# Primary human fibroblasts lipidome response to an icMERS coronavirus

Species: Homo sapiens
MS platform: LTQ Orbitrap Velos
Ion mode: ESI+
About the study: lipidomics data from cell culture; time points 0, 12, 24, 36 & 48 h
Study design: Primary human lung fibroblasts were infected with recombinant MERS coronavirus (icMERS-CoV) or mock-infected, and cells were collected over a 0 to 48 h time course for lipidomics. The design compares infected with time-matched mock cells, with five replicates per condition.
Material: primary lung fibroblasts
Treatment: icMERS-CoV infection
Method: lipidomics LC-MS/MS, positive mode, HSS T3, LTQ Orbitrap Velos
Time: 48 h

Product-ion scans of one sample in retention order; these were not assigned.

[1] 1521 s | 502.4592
• <140.084, 7>
• <251.189, 6>
• <277.243, 2>
• <363.348, 41>
• <377.293, 6>
• <389.382, 8>
• <390.404, 100>
• <391.420, 9>
• <484.482, 3>
• <485.388, 6>

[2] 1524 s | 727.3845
• <162.107, 2>
• <182.974, 2>
• <184.075, 6>
• <245.158, 2>
• <369.182, 28>
• <509.222, 2>
• <557.208, 11>
• <571.327, 3>
• <613.269, 77>
• <669.332, 100>

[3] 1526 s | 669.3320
• <181.026, 11>
• <245.094, 3>
• <283.110, 3>
• <301.156, 8>
• <313.120, 7>
• <369.183, 70>
• <501.144, 4>
• <557.207, 35>
• <613.269, 100>
• <669.331, 43>

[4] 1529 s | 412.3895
• <195.161, 9>
• <208.184, 10>
• <268.332, 7>
• <282.354, 10>
• <301.009, 25>
• <307.127, 8>
• <322.270, 9>
• <325.086, 12>
• <349.373, 7>
• <352.362, 71>
• <353.164, 13>
• <367.416, 14>
• <369.288, 13>
• <376.322, 18>
• <384.421, 8>
• <394.432, 100>
• <395.391, 60>
• <403.857, 13>

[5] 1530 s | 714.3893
• <181.026, 33>
• <184.074, 4>
• <227.048, 2>
• <245.094, 9>
• <283.109, 6>
• <301.156, 17>
• <313.120, 15>
• <369.182, 100>
• <501.143, 8>
• <557.207, 43>
• <613.268, 82>
• <669.331, 18>

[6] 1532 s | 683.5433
• <301.351, 16>
• <355.069, 40>
• <427.251, 14>
• <428.285, 13>
• <429.114, 100>
• <502.529, 16>
• <547.507, 14>
• <552.844, 14>
• <598.388, 16>
• <607.644, 83>
• <620.794, 14>
• <624.683, 19>
• <625.576, 33>
• <627.478, 38>
• <638.431, 45>
• <647.583, 31>
• <652.737, 15>
• <665.569, 35>

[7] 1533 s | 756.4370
• <138.968, 6>
• <146.982, 9>
• <154.167, 6>
• <184.074, 100>
• <369.186, 16>
• <613.269, 33>
• <632.149, 7>
• <669.327, 29>
• <727.586, 8>

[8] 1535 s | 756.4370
• <184.134, 3>
• <399.386, 2>
• <573.558, 2>
• <669.419, 100>
• <671.313, 8>
• <672.377, 2>
• <693.815, 3>
• <695.787, 2>
• <697.691, 11>
• <738.783, 5>
• <747.993, 4>

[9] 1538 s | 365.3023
• <97.023, 16>
• <113.058, 10>
• <123.073, 13>
• <151.106, 10>
• <243.046, 6>
• <259.232, 6>
• <281.070, 8>
• <287.264, 4>
• <293.271, 7>
• <299.349, 6>
• <305.185, 5>
• <307.360, 15>
• <319.393, 15>
• <320.307, 6>
• <337.317, 6>
• <347.342, 100>
• <348.348, 17>
• <350.186, 8>

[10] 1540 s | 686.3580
• <355.155, 24>
• <429.190, 26>
• <430.317, 21>
• <431.159, 77>
• <448.188, 17>
• <546.570, 73>
• <558.982, 22>
• <574.482, 68>
• <601.140, 20>
• <623.626, 19>
• <624.337, 17>
• <626.604, 82>
• <627.534, 66>
• <628.569, 46>
• <641.592, 51>
• <668.623, 100>
• <669.634, 75>
• <678.313, 20>

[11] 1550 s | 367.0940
• <97.063, 7>
• <111.097, 4>
• <123.065, 15>
• <125.077, 4>
• <137.034, 4>
• <165.151, 5>
• <193.204, 4>
• <207.205, 5>
• <255.216, 8>
• <265.320, 5>
• <283.198, 4>
• <309.018, 100>
• <310.366, 5>
• <311.221, 27>
• <321.377, 5>
• <340.066, 43>
• <348.426, 6>
• <349.329, 72>

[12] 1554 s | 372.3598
• <98.096, 72>
• <153.920, 4>
• <217.194, 4>
• <283.263, 100>
• <286.009, 14>
• <287.163, 14>
• <288.924, 4>
• <315.230, 31>
• <339.326, 4>
• <355.224, 6>
• <356.069, 18>

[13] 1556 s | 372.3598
• <218.229, 7>
• <260.269, 7>
• <269.275, 8>
• <283.281, 90>
• <284.337, 17>
• <287.264, 27>
• <312.352, 8>
• <313.349, 15>
• <316.274, 10>
• <317.133, 5>
• <326.225, 6>
• <327.346, 28>
• <328.989, 5>
• <331.198, 5>
• <354.299, 38>
• <355.345, 42>
• <356.176, 100>
• <357.252, 22>

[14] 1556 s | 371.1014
• <103.885, 8>
• <106.086, 41>
• <122.117, 9>
• <195.037, 62>
• <217.123, 21>
• <266.997, 13>
• <268.261, 11>
• <285.009, 52>
• <309.279, 25>
• <313.168, 12>
• <348.906, 8>
• <355.070, 100>

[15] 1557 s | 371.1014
• <106.118, 2>
• <129.019, 6>
• <146.934, 3>
• <183.030, 3>
• <217.078, 4>
• <241.193, 3>
• <259.259, 13>
• <268.268, 11>
• <313.357, 2>
• <315.225, 5>
• <326.368, 12>
• <329.296, 3>
• <330.355, 5>
• <352.662, 15>
• <355.186, 100>

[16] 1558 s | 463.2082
• <184.889, 6>
• <207.975, 4>
• <222.977, 3>
• <223.978, 18>
• <224.979, 100>
• <459.178, 6>
• <460.190, 3>
• <461.193, 25>
• <463.210, 42>

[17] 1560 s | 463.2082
• <185.012, 12>
• <301.300, 12>
• <305.275, 15>
• <362.356, 10>
• <375.273, 8>
• <389.424, 11>
• <403.360, 19>
• <404.815, 8>
• <405.492, 13>
• <407.355, 12>
• <418.381, 11>
• <427.394, 13>
• <431.518, 8>
• <444.466, 34>
• <445.427, 100>
• <446.188, 81>
• <456.007, 8>
• <461.356, 18>

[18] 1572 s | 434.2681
• <98.984, 4>
• <120.982, 7>
• <125.000, 6>
• <130.086, 4>
• <137.001, 29>
• <138.993, 14>
• <162.009, 90>
• <163.004, 27>
• <178.027, 100>
• <179.035, 50>
• <179.996, 2>
• <184.074, 7>
• <376.263, 2>
• <390.243, 5>

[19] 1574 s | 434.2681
• <136.945, 21>
• <161.957, 36>
• <177.995, 100>
• <179.005, 21>
• <321.050, 10>
• <323.018, 16>
• <336.323, 4>
• <376.290, 7>
• <377.392, 6>
• <378.317, 4>
• <389.150, 10>
• <390.352, 15>
• <392.477, 7>
• <399.393, 5>
• <406.488, 4>
• <415.432, 6>
• <416.468, 31>
• <417.454, 8>

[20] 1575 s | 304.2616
• <91.054, 57>
• <116.899, 14>
• <193.889, 15>
• <200.926, 21>
• <212.237, 100>
• <229.897, 14>
• <241.725, 15>
• <270.904, 14>
• <304.262, 70>

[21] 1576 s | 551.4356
• <104.107, 5>
• <184.073, 11>
• <295.194, 100>
• <313.205, 47>

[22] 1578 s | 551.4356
• <295.198, 100>
• <296.092, 2>
• <313.200, 11>
• <491.489, 2>
• <493.343, 2>
• <495.397, 3>
• <533.473, 17>
• <534.492, 4>

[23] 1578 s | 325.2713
• <95.085, 2>
• <97.101, 1>
• <109.101, 2>
• <123.117, 2>
• <124.020, 1>
• <135.117, 1>
• <137.133, 1>
• <149.133, 1>
• <167.103, 1>
• <177.165, 1>
• <181.122, 1>
• <219.231, 1>
• <265.989, 2>
• <266.989, 2>
• <289.289, 1>
• <307.263, 1>
• <307.304, 1>
• <325.272, 100>

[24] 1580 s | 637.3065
• <184.073, 11>
• <301.211, 17>
• <337.023, 6>
• <393.085, 16>
• <469.119, 3>
• <525.180, 38>
• <581.242, 100>
• <637.302, 11>

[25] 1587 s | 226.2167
• <100.129, 18>
• <125.098, 17>
• <128.967, 16>
• <140.102, 15>
• <141.161, 14>
• <144.083, 6>
• <154.151, 12>
• <165.198, 7>
• <167.033, 51>
• <168.155, 11>
• <169.028, 13>
• <180.133, 16>
• <184.039, 17>
• <191.187, 7>
• <194.248, 10>
• <208.238, 100>
• <209.134, 21>
• <210.068, 9>

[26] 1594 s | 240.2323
• <100.126, 64>
• <111.077, 24>
• <123.096, 42>
• <124.065, 13>
• <125.036, 24>
• <140.187, 27>
• <141.114, 20>
• <152.190, 38>
• <152.860, 12>
• <155.185, 18>
• <167.212, 15>
• <178.183, 16>
• <182.125, 60>
• <196.215, 21>
• <199.207, 21>
• <206.194, 12>
• <222.135, 96>
• <223.228, 100>

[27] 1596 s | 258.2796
• <123.102, 8>
• <138.099, 9>
• <142.094, 17>
• <175.212, 12>
• <185.896, 6>
• <198.248, 35>
• <199.102, 9>
• <201.089, 17>
• <203.231, 18>
• <211.120, 11>
• <214.200, 26>
• <215.194, 19>
• <216.154, 28>
• <222.137, 8>
• <224.237, 11>
• <225.270, 5>
• <226.115, 18>
• <241.277, 100>

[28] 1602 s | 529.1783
• <155.147, 11>
• <226.276, 3>
• <323.352, 5>
• <340.147, 17>
• <367.394, 4>
• <397.453, 3>
• <444.314, 9>
• <447.233, 7>
• <469.355, 7>
• <470.552, 4>
• <471.448, 11>
• <473.424, 6>
• <485.269, 7>
• <487.345, 7>
• <493.193, 5>
• <511.325, 52>
• <512.294, 100>
• <520.803, 5>

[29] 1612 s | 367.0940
• <95.096, 8>
• <109.077, 7>
• <123.065, 20>
• <137.118, 14>
• <151.115, 10>
• <165.179, 8>
• <179.167, 5>
• <181.106, 5>
• <213.065, 5>
• <247.255, 5>
• <307.228, 13>
• <309.036, 100>
• <311.205, 9>
• <331.360, 15>
• <340.080, 46>
• <348.328, 6>
• <349.278, 69>
• <350.352, 7>

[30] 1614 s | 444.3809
• <209.063, 12>
• <226.128, 13>
• <256.147, 16>
• <325.394, 86>
• <332.226, 11>
• <340.422, 17>
• <372.314, 19>
• <376.361, 13>
• <381.342, 31>
• <382.186, 13>
• <384.245, 32>
• <385.278, 23>
• <387.731, 22>
• <399.394, 37>
• <403.319, 15>
• <408.779, 14>
• <426.329, 100>
• <427.356, 90>

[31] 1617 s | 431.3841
• <95.042, 5>
• <107.001, 3>
• <130.982, 4>
• <147.012, 3>
• <149.008, 5>
• <163.052, 10>
• <173.036, 32>
• <181.084, 3>
• <191.082, 7>
• <198.131, 6>
• <208.173, 4>
• <209.110, 14>
• <226.093, 10>
• <227.124, 4>
• <228.126, 22>
• <244.127, 100>
• <320.938, 3>
• <386.377, 4>

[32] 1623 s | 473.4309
• <128.852, 18>
• <244.195, 16>
• <281.174, 13>
• <309.279, 14>
• <347.320, 18>
• <387.409, 14>
• <388.691, 19>
• <393.456, 24>
• <413.377, 29>
• <414.368, 24>
• <415.293, 40>
• <416.342, 21>
• <417.340, 54>
• <428.460, 15>
• <429.322, 16>
• <431.251, 20>
• <455.415, 100>
• <456.353, 71>

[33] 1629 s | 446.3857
• <139.171, 9>
• <244.278, 9>
• <251.272, 10>
• <255.133, 10>
• <297.304, 11>
• <308.374, 10>
• <317.189, 14>
• <361.111, 9>
• <362.210, 10>
• <383.414, 14>
• <389.274, 21>
• <401.075, 14>
• <405.309, 10>
• <411.339, 21>
• <428.407, 80>
• <429.318, 78>
• <430.173, 100>
• <437.200, 10>

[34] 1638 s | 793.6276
• <184.015, 48>
• <410.478, 23>
• <465.298, 20>
• <515.099, 22>
• <608.680, 63>
• <611.818, 20>
• <652.570, 48>
• <669.773, 42>
• <709.029, 72>
• <733.349, 39>
• <734.267, 23>
• <735.724, 61>
• <749.204, 41>
• <757.324, 34>
• <759.681, 35>
• <767.406, 49>
• <775.610, 100>
• <776.596, 39>

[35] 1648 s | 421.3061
• <193.003, 6>
• <239.076, 3>
• <291.280, 3>
• <305.207, 4>
• <319.168, 3>
• <321.398, 3>
• <333.338, 3>
• <336.360, 5>
• <337.177, 3>
• <358.299, 21>
• <361.360, 9>
• <363.279, 4>
• <364.195, 3>
• <365.231, 4>
• <376.268, 100>
• <385.378, 9>
• <403.370, 73>
• <404.297, 8>

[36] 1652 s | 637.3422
• <165.031, 17>
• <229.099, 3>
• <239.084, 3>
• <241.063, 9>
• <297.125, 13>
• <337.023, 2>
• <353.188, 100>
• <393.086, 5>
• <525.156, 6>
• <525.223, 22>
• <581.202, 8>
• <581.285, 84>
• <637.343, 76>

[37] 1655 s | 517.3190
• <128.894, 10>
• <237.213, 10>
• <251.282, 10>
• <283.746, 8>
• <321.130, 39>
• <323.272, 100>
• <377.261, 56>
• <391.406, 36>
• <432.383, 25>
• <439.315, 13>
• <443.369, 11>
• <454.453, 14>
• <457.441, 14>
• <472.756, 27>
• <482.446, 13>
• <485.458, 10>
• <499.539, 75>
• <500.237, 11>

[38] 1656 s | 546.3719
• <278.129, 11>
• <359.366, 7>
• <405.036, 7>
• <406.454, 28>
• <443.506, 8>
• <461.358, 10>
• <466.448, 9>
• <483.344, 9>
• <486.070, 14>
• <487.262, 72>
• <488.294, 15>
• <490.343, 9>
• <500.453, 10>
• <501.537, 28>
• <511.407, 7>
• <528.437, 65>
• <529.416, 100>
• <538.009, 18>

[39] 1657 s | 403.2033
• <291.213, 3>
• <329.265, 26>
• <343.260, 3>
• <345.183, 3>
• <347.206, 100>
• <348.208, 7>
• <359.394, 4>
• <375.146, 2>
• <384.883, 5>
• <386.427, 4>

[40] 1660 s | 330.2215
• <115.964, 17>
• <128.953, 64>
• <270.243, 100>

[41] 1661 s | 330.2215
• <130.066, 50>
• <168.133, 15>
• <169.061, 12>
• <191.222, 12>
• <204.107, 15>
• <210.138, 18>
• <245.939, 16>
• <252.073, 13>
• <253.094, 44>
• <254.115, 31>
• <255.151, 20>
• <257.110, 12>
• <274.194, 22>
• <285.259, 18>
• <286.969, 17>
• <288.270, 20>
• <312.272, 100>
• <313.281, 49>

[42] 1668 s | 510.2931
• <167.902, 10>
• <384.332, 6>
• <426.390, 6>
• <447.526, 3>
• <449.299, 100>
• <450.403, 7>
• <492.549, 8>
• <493.510, 4>

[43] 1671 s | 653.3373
• <255.031, 2>
• <311.125, 4>
• <353.229, 3>
• <367.233, 4>
• <385.221, 3>
• <391.199, 3>
• <447.256, 7>
• <541.274, 2>
• <595.519, 3>
• <597.343, 100>
• <598.369, 16>
• <621.401, 7>
• <635.483, 2>
• <636.625, 2>

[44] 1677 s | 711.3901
• <241.148, 6>
• <265.188, 5>
• <311.303, 7>
• <326.373, 6>
• <468.447, 6>
• <531.746, 7>
• <566.012, 17>
• <585.344, 7>
• <613.405, 10>
• <617.742, 5>
• <626.669, 10>
• <635.657, 8>
• <651.806, 10>
• <653.449, 100>
• <677.668, 5>
• <692.544, 10>
• <693.424, 19>
• <694.294, 14>

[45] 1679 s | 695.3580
• <400.435, 11>
• <449.247, 11>
• <463.401, 19>
• <468.474, 16>
• <535.748, 13>
• <571.291, 13>
• <593.717, 11>
• <594.570, 100>
• <595.748, 31>
• <596.616, 14>
• <619.731, 20>
• <637.460, 30>
• <639.493, 55>
• <649.382, 16>
• <673.444, 10>
• <677.328, 46>
• <678.315, 29>
• <687.117, 19>

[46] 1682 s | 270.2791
• <116.149, 7>
• <124.142, 9>
• <151.102, 8>
• <180.177, 8>
• <185.023, 8>
• <186.946, 15>
• <196.138, 10>
• <197.047, 10>
• <201.110, 9>
• <203.193, 12>
• <210.107, 17>
• <213.032, 11>
• <225.263, 17>
• <230.197, 7>
• <234.196, 22>
• <235.213, 9>
• <252.238, 78>
• <253.192, 100>

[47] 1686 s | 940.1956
• <340.072, 13>
• <538.356, 3>
• <548.276, 3>
• <566.192, 100>
• <584.190, 60>
• <633.414, 3>
• <801.969, 3>
• <809.016, 3>
• <825.887, 4>
• <847.675, 3>
• <853.449, 4>
• <854.893, 3>
• <855.672, 3>
• <882.577, 3>
• <888.544, 3>
• <902.212, 3>
• <922.453, 4>
• <923.329, 12>

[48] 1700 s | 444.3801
• <151.020, 20>
• <188.059, 37>
• <223.141, 31>
• <299.185, 19>
• <311.335, 17>
• <318.277, 18>
• <325.154, 18>
• <359.680, 16>
• <384.130, 18>
• <385.360, 20>
• <386.277, 18>
• <387.208, 34>
• <388.257, 53>
• <408.289, 16>
• <409.229, 17>
• <426.301, 93>
• <427.395, 100>
• <429.203, 71>

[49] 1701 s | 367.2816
• <109.113, 15>
• <123.131, 16>
• <125.088, 6>
• <137.122, 7>
• <151.130, 17>
• <165.188, 14>
• <191.190, 8>
• <193.205, 10>
• <207.193, 8>
• <235.266, 6>
• <279.329, 7>
• <307.303, 12>
• <309.085, 70>
• <323.377, 8>
• <325.388, 7>
• <331.405, 34>
• <340.180, 26>
• <349.355, 100>

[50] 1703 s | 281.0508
• <95.088, 16>
• <97.129, 11>
• <109.124, 15>
• <163.165, 5>
• <164.837, 4>
• <197.046, 4>
• <205.179, 7>
• <206.208, 12>
• <207.159, 4>
• <211.205, 4>
• <219.139, 10>
• <221.276, 11>
• <223.259, 5>
• <224.841, 22>
• <245.310, 12>
• <254.090, 4>
• <263.223, 100>
• <264.012, 16>

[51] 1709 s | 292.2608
• <128.953, 28>
• <163.107, 4>
• <176.059, 4>
• <243.153, 5>
• <292.260, 100>

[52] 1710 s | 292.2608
• <97.106, 8>
• <111.141, 10>
• <125.167, 8>
• <152.154, 17>
• <155.060, 9>
• <165.154, 14>
• <171.030, 7>
• <191.177, 22>
• <207.160, 21>
• <222.228, 21>
• <232.133, 10>
• <233.132, 11>
• <235.985, 25>
• <250.274, 8>
• <257.118, 13>
• <264.277, 25>
• <274.243, 100>
• <275.297, 67>

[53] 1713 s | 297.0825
• <123.105, 5>
• <143.066, 3>
• <167.164, 3>
• <181.177, 4>
• <195.191, 3>
• <199.215, 7>
• <205.190, 4>
• <209.201, 3>
• <213.199, 6>
• <219.108, 20>
• <237.108, 5>
• <241.220, 8>
• <255.117, 7>
• <261.223, 7>
• <265.245, 95>
• <279.322, 40>
• <281.031, 100>
• <283.198, 3>

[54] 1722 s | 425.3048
• <99.064, 11>
• <211.146, 11>
• <237.172, 7>
• <238.206, 10>
• <267.220, 43>
• <313.388, 6>
• <321.263, 21>
• <323.219, 100>
• <340.781, 8>
• <343.300, 6>
• <365.221, 7>
• <366.410, 7>
• <369.228, 43>
• <379.282, 9>
• <381.278, 37>
• <397.393, 15>
• <407.353, 61>
• <408.444, 22>

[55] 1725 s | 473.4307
• <128.896, 11>
• <174.092, 61>
• <191.059, 10>
• <225.236, 12>
• <295.152, 11>
• <348.779, 18>
• <383.658, 14>
• <392.402, 14>
• <399.363, 21>
• <410.440, 25>
• <413.260, 26>
• <414.247, 10>
• <415.393, 15>
• <417.469, 41>
• <428.272, 11>
• <429.475, 11>
• <455.385, 100>
• <456.346, 55>

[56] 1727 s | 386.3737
• <228.138, 9>
• <246.172, 11>
• <257.233, 13>
• <297.308, 26>
• <301.164, 15>
• <302.222, 9>
• <307.365, 8>
• <323.253, 17>
• <324.127, 10>
• <326.317, 27>
• <327.244, 14>
• <341.316, 57>
• <343.152, 10>
• <344.249, 22>
• <345.211, 10>
• <351.380, 14>
• <368.443, 81>
• <369.323, 100>

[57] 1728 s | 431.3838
• <164.117, 11>
• <173.048, 23>
• <174.141, 18>
• <181.109, 10>
• <193.171, 8>
• <198.119, 10>
• <199.152, 14>
• <209.169, 15>
• <210.188, 12>
• <227.159, 20>
• <228.134, 64>
• <229.163, 55>
• <244.115, 89>
• <245.145, 100>
• <273.316, 10>
• <320.954, 10>
• <387.346, 9>
• <415.303, 19>

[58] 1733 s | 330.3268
• <267.245, 9>
• <269.271, 17>
• <288.043, 12>
• <291.036, 12>
• <312.318, 18>
• <313.301, 100>

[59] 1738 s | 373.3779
• <163.205, 13>
• <187.217, 18>
• <191.216, 31>
• <203.184, 16>
• <233.201, 17>
• <247.306, 18>
• <284.267, 21>
• <285.185, 13>
• <289.176, 15>
• <310.358, 29>
• <313.372, 16>
• <315.222, 19>
• <317.187, 15>
• <328.155, 41>
• <329.087, 16>
• <355.332, 100>
• <356.341, 46>
• <357.170, 20>

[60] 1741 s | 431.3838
• <96.974, 3>
• <98.984, 68>
• <138.851, 3>
• <151.150, 3>
• <208.953, 14>
• <210.951, 11>
• <215.765, 3>
• <238.878, 3>
• <272.891, 4>
• <273.727, 3>
• <283.735, 3>
• <311.295, 46>
• <312.298, 100>
• <320.917, 4>
• <343.017, 5>
• <361.024, 4>
• <372.967, 4>
• <419.507, 3>

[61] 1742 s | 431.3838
• <163.176, 9>
• <173.141, 20>
• <175.147, 8>
• <181.118, 10>
• <198.218, 15>
• <209.109, 12>
• <226.235, 10>
• <227.171, 16>
• <228.145, 50>
• <244.117, 100>
• <311.294, 28>
• <312.336, 75>
• <319.052, 19>
• <320.885, 36>
• <373.226, 11>
• <386.452, 9>
• <413.344, 51>
• <414.400, 8>

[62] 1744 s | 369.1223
• <147.066, 19>
• <149.045, 100>
• <167.056, 16>
• <225.043, 5>
• <281.051, 49>
• <299.062, 42>
• <309.210, 5>
• <327.079, 2>
• <327.222, 3>
• <340.357, 19>
• <341.361, 7>

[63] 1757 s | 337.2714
• <95.130, 10>
• <97.132, 7>
• <111.059, 14>
• <151.159, 9>
• <161.190, 7>
• <179.080, 14>
• <193.146, 8>
• <225.265, 8>
• <239.172, 5>
• <249.233, 8>
• <277.220, 5>
• <279.223, 18>
• <281.071, 14>
• <291.323, 6>
• <301.358, 27>
• <307.250, 100>
• <319.318, 82>
• <320.203, 12>

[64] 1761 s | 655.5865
• <221.250, 23>
• <299.372, 15>
• <300.022, 17>
• <361.378, 23>
• <362.400, 31>
• <503.453, 15>
• <535.483, 23>
• <571.473, 27>
• <595.114, 21>
• <596.826, 27>
• <597.615, 39>
• <598.365, 42>
• <599.489, 67>
• <600.588, 33>
• <610.633, 34>
• <611.285, 13>
• <637.523, 46>
• <638.476, 100>

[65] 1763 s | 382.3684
• <340.421, 5>
• <347.430, 15>
• <354.394, 100>
• <364.360, 30>
• <365.335, 41>

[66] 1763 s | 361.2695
• <90.976, 1>
• <104.993, 1>
• <116.992, 1>
• <133.995, 15>
• <251.047, 1>
• <263.046, 2>
• <268.299, 1>
• <287.232, 1>
• <305.094, 3>
• <329.241, 2>
• <359.253, 14>
• <361.269, 100>

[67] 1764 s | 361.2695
• <114.998, 33>
• <131.985, 27>
• <139.113, 9>
• <151.089, 13>
• <197.166, 10>
• <211.057, 9>
• <269.280, 15>
• <287.189, 11>
• <301.190, 18>
• <303.296, 12>
• <304.167, 10>
• <305.264, 100>
• <306.138, 23>
• <307.223, 28>
• <319.276, 32>
• <343.232, 71>
• <344.144, 28>
• <359.408, 63>

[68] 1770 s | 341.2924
• <101.058, 1>
• <103.143, 1>
• <103.968, 1>
• <116.130, 1>
• <128.954, 12>
• <221.975, 1>
• <234.920, 2>
• <262.704, 1>
• <273.285, 2>
• <296.295, 4>
• <314.873, 1>
• <323.313, 8>
• <332.285, 1>
• <341.293, 100>

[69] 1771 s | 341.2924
• <95.072, 3>
• <113.027, 3>
• <137.075, 3>
• <203.139, 3>
• <217.209, 3>
• <243.141, 6>
• <256.126, 2>
• <269.272, 3>
• <279.004, 4>
• <282.240, 3>
• <285.347, 13>
• <296.253, 9>
• <299.083, 7>
• <305.333, 5>
• <307.250, 3>
• <323.332, 100>
• <324.333, 13>
• <325.078, 3>

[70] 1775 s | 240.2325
• <86.091, 24>
• <100.098, 18>
• <110.013, 8>
• <152.121, 11>
• <152.918, 7>
• <168.106, 7>
• <169.128, 9>
• <180.074, 19>
• <181.191, 50>
• <184.838, 10>
• <195.190, 21>
• <198.197, 13>
• <198.947, 22>
• <207.195, 11>
• <212.123, 12>
• <222.206, 100>
• <223.201, 83>
• <223.966, 6>

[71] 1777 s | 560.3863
• <435.507, 12>
• <473.418, 24>
• <475.116, 36>
• <483.690, 19>
• <497.768, 14>
• <498.523, 13>
• <500.581, 20>
• <502.423, 20>
• <503.582, 13>
• <514.694, 14>
• <515.484, 17>
• <516.147, 12>
• <525.207, 22>
• <527.407, 29>
• <528.448, 23>
• <541.683, 44>
• <542.497, 100>
• <543.449, 57>

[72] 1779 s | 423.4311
• <123.094, 3>
• <140.087, 100>
• <141.122, 4>
• <255.190, 3>
• <265.215, 4>
• <301.309, 3>
• <306.236, 3>
• <321.340, 4>
• <335.379, 3>
• <338.916, 4>
• <348.405, 5>
• <353.370, 4>
• <364.672, 6>
• <367.424, 18>
• <378.404, 12>
• <387.397, 4>
• <405.424, 82>
• <406.481, 15>

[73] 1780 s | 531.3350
• <244.207, 14>
• <361.340, 16>
• <381.311, 17>
• <403.328, 17>
• <446.172, 18>
• <457.345, 23>
• <464.826, 15>
• <468.739, 23>
• <472.404, 46>
• <473.443, 16>
• <474.877, 16>
• <475.484, 18>
• <476.494, 16>
• <488.136, 13>
• <495.513, 22>
• <513.410, 100>
• <514.402, 21>
• <522.586, 32>

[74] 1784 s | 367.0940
• <109.148, 4>
• <111.066, 6>
• <123.023, 6>
• <151.119, 8>
• <165.139, 5>
• <177.138, 4>
• <240.253, 6>
• <255.230, 4>
• <296.344, 4>
• <297.291, 4>
• <307.172, 13>
• <308.278, 4>
• <309.122, 99>
• <324.335, 4>
• <331.318, 16>
• <340.206, 33>
• <349.333, 100>
• <350.199, 5>
